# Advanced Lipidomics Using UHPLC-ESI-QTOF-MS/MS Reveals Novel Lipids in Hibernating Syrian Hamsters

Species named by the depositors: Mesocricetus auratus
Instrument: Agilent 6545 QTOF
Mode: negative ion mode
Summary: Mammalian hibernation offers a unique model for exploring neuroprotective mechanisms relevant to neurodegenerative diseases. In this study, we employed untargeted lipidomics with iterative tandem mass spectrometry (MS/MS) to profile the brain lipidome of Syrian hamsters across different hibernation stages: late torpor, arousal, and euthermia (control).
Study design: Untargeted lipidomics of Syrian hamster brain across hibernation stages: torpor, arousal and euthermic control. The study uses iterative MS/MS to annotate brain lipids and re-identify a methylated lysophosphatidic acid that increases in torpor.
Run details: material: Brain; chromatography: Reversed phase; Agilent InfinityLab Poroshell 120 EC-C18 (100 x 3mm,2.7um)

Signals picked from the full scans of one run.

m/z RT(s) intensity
534.488 444 2.9e3
758.533 444 1.5e3
964.507 444 7.0e2
459.326 444 2.7e3
946.578 444 9.4e2
619.506 444 5.9e2
759.580 445 9.2e2
572.464 445 6.7e2
622.487 445 1.5e3
535.491 445 1.4e3
648.481 445 2.3e3
570.465 445 1.6e3
121.029 445 7.5e2
698.557 445 6.9e2
469.300 445 1.3e3
171.102 445 9.7e2
598.487 446 1.7e3
403.264 446 6.0e2
864.575 446 3.4e3
467.410 446 1.1e3
101.933 446 1.4e3
1572.897 446 7.1e2
495.441 446 5.9e2
511.349 447 2.1e3
774.536 447 1.2e3
241.217 447 1.2e3
811.514 447 6.1e2
227.201 447 1.1e3
410.279 447 1.0e3
623.490 447 1.0e3
983.019 447 7.4e2
102.931 447 6.3e2
773.533 448 2.7e3
269.248 448 1.4e3
154.947 448 6.0e2
185.154 448 6.2e2
353.342 448 7.2e2
1573.900 448 7.2e2
339.326 448 1.0e3
271.227 448 6.3e2
